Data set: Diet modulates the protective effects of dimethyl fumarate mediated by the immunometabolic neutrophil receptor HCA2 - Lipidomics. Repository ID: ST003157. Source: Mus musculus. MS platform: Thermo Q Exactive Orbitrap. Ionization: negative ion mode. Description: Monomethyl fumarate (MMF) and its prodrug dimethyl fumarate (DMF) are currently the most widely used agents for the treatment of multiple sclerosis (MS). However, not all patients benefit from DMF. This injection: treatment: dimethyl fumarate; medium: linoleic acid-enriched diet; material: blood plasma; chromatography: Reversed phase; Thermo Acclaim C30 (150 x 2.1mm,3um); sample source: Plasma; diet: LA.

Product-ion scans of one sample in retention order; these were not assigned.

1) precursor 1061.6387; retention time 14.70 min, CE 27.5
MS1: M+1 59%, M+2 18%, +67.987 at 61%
#Mass,relative abundance
91.972,4
91.979,6
112.987,100
180.974,12
797.655,4

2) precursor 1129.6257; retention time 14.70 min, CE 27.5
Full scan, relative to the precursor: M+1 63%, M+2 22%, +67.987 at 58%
#Mass,relative abundance
91.973,18
112.987,100
180.974,19
241.917,4
248.961,16
300.333,4
322.183,4
420.865,4
606.156,4
784.606,4

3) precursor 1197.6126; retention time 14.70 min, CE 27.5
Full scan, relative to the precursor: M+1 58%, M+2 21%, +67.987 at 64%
#Mass,relative abundance
91.975,60
112.987,100
180.974,16
190.145,8
205.911,8
248.961,18
323.325,10
718.549,10
779.646,11
782.496,10

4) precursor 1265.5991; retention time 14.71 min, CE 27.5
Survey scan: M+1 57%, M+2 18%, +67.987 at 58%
#Mass,relative abundance
91.973,49
91.979,33
112.987,100
180.974,20
200.888,16
201.044,14
209.107,18
226.119,20
248.961,36
350.315,15
362.209,22
483.079,19
510.969,15
582.913,18
887.472,21

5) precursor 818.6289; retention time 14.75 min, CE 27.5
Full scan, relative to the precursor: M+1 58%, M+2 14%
#Mass,relative abundance
91.973,16
91.979,12
117.942,5
136.156,5
197.847,7
281.249,100
359.757,7
494.362,11
619.859,7
715.075,7
758.606,16

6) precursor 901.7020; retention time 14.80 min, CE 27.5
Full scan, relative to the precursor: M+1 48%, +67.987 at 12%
#Mass,relative abundance
65.929,5
89.025,100
91.975,24
116.099,6
152.153,6
168.044,24
279.791,6
447.008,6
482.785,7
651.391,8
664.010,6
797.654,92

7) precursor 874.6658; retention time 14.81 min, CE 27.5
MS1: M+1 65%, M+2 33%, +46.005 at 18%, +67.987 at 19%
#Mass,relative abundance
61.988,100
91.975,15
168.044,7
168.114,3
259.989,4
797.658,15
800.668,5

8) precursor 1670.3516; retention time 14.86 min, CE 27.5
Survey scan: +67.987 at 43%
#Mass,relative abundance
168.044,13
797.655,100
798.658,74

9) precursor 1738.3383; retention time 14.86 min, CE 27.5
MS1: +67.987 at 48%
#Mass,relative abundance
168.044,7
381.771,4
616.246,3
797.655,100
798.659,53

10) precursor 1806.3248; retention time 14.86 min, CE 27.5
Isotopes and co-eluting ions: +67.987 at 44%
#Mass,relative abundance
137.961,5
168.045,9
180.973,9
273.978,8
354.498,8
422.741,9
463.782,9
572.573,9
746.188,11
751.826,13
782.461,11
797.652,100
798.653,50
805.850,11
1413.378,13

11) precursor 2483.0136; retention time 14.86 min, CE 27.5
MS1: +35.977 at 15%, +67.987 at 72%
#Mass,relative abundance
797.655,100
798.657,22
1177.852,3

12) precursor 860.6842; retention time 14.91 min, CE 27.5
#Mass,relative abundance
78.959,7
91.976,6
168.044,17
169.048,4
281.248,4
283.264,34
309.280,100
508.341,4
799.662,5
800.664,39

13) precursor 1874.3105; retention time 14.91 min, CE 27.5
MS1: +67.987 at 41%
#Mass,relative abundance
148.977,22
167.813,24
197.493,28
338.522,38
473.536,38
562.049,44
797.657,100
948.999,44
1084.521,45

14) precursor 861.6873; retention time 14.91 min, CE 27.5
#Mass,relative abundance
78.960,5
91.975,9
168.044,12
224.070,5
281.249,5
283.264,43
284.268,26
309.280,100
310.283,79
509.346,4
801.662,21

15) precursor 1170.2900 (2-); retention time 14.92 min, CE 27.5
#Mass,relative abundance
231.990,44
233.452,43
319.634,48
639.472,54
797.656,100
824.188,60

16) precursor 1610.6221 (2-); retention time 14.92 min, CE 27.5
#Mass,relative abundance
278.252,9
281.249,10
306.084,20
491.777,10
549.684,11
631.064,11
730.573,21
797.653,55
798.656,21
894.360,12
1444.116,11
1482.909,100
1483.930,48
1744.303,12

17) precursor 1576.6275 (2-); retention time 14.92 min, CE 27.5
#Mass,relative abundance
261.742,4
306.082,20
432.875,4
467.690,4
578.914,5
633.654,5
681.235,5
797.656,100
798.660,55
799.662,9
1482.909,35
1483.891,38
1484.903,17
2088.903,8
2610.170,7
2903.415,6

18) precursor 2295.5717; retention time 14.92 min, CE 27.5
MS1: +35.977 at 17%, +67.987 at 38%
#Mass,relative abundance
204.684,10
237.704,9
272.865,10
277.719,11
306.084,71
327.086,10
475.477,12
506.643,14
534.179,12
597.537,12
769.859,17
973.712,16
1482.916,100
1483.922,42

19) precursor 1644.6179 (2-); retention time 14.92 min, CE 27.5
#Mass,relative abundance
306.082,26
609.781,15
717.045,16
771.636,38
772.652,15
797.650,86
798.663,29
852.333,16
1175.806,23
1204.524,18
1482.910,100
1483.911,66
1485.670,19

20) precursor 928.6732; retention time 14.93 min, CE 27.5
#Mass,relative abundance
76.030,5
77.045,5
77.094,6
91.977,21
112.987,100
150.008,5
150.177,6
245.210,5
248.975,6
294.875,6

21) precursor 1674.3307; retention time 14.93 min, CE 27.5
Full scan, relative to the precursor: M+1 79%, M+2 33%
#Mass,relative abundance
153.861,9
168.044,23
174.058,9
226.522,11
280.991,13
412.057,12
581.495,14
746.913,15
797.654,90
798.662,100
799.667,40
800.669,35
1085.839,18
1211.602,16
1461.830,17

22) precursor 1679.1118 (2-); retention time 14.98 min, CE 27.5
#Mass,relative abundance
247.403,53
475.184,68
513.654,75
516.296,69
2683.276,100
3076.155,100
3216.778,91

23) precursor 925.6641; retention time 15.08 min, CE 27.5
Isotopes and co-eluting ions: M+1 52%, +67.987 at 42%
#Mass,relative abundance
91.977,6
112.987,100
797.655,15

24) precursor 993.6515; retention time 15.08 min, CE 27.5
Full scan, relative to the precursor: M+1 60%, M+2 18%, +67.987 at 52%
#Mass,relative abundance
87.091,4
91.972,8
91.978,6
112.987,100
177.132,4
180.974,6
500.426,5
763.310,5
783.096,5
797.649,26

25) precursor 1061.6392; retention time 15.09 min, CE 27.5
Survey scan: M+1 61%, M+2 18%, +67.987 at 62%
#Mass,relative abundance
91.973,19
107.145,5
112.987,100
195.151,6
286.002,6
367.962,6
550.507,6
772.622,7
797.657,8
973.579,6
1034.185,7

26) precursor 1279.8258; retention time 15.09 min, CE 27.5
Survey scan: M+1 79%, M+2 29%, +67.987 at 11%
#Mass,relative abundance
91.973,85
91.979,39
101.896,20
135.923,20
158.047,31
233.831,21
268.186,21
277.158,23
306.084,100
759.222,24
1279.818,38

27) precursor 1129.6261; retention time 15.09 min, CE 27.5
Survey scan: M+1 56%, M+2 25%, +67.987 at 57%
#Mass,relative abundance
91.976,58
112.987,100
131.053,9
180.975,17
248.961,16
392.747,10
436.975,12

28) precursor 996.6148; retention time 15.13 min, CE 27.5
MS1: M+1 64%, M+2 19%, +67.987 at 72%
#Mass,relative abundance
91.974,54
110.984,9
112.987,100
423.797,11
730.164,11
910.250,12

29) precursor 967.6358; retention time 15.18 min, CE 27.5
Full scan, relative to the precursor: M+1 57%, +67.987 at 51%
#Mass,relative abundance
91.973,6
112.987,100
290.208,3
360.767,3
387.935,4
734.467,3
752.359,3
771.636,18

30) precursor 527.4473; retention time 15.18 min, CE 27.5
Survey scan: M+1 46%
#Mass,relative abundance
54.961,1
58.039,1
91.971,2
91.978,3
192.116,1
311.210,1
464.946,1
524.844,1
527.447,100

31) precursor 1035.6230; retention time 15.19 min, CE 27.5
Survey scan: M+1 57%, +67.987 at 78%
#Mass,relative abundance
91.977,29
100.003,4
112.987,100
180.974,11
877.213,5

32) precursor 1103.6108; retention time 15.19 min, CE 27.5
#Mass,relative abundance
83.039,4
91.972,8
91.978,8
107.088,4
112.987,69
180.974,8
220.148,12
221.155,83
222.159,10
236.106,100
237.109,18
248.961,9
293.176,31
294.179,7
551.984,5

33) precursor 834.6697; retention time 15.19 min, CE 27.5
#Mass,relative abundance
91.974,7
168.044,8
255.233,4
283.264,100
311.296,3
508.339,4
773.642,3
774.648,17

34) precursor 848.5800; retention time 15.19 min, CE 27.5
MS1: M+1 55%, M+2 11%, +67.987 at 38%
#Mass,relative abundance
61.988,26
62.885,6
82.008,7
91.975,39
97.020,8
259.242,13
303.233,100
303.263,10
390.681,7
494.367,10
779.524,11

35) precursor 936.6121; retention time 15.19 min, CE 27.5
#Mass,relative abundance
75.102,6
82.946,48
91.975,44
126.907,23
126.937,100
127.003,23
207.899,7
230.848,8
233.116,7
264.714,7
303.233,40
365.342,16
532.444,8

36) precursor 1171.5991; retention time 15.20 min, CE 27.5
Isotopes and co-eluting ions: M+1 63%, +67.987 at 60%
#Mass,relative abundance
85.118,12
91.976,60
112.987,100
180.974,21
226.748,13
248.961,19
1091.350,15

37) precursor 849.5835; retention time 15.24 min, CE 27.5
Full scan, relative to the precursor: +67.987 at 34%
#Mass,relative abundance
61.988,47
91.978,100
129.956,25
144.978,26
172.192,28
176.008,30
303.233,43
304.235,47
736.072,32

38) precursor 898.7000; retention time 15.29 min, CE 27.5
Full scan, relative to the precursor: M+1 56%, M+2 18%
#Mass,relative abundance
89.025,100
91.977,7
646.612,4

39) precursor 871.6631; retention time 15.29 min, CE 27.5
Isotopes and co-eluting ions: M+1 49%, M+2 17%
#Mass,relative abundance
61.988,100
91.978,5

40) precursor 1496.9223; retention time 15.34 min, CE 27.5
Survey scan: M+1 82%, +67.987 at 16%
#Mass,relative abundance
306.082,56
439.738,27
511.599,33
784.204,33
1189.824,45
1297.967,34
1496.913,100
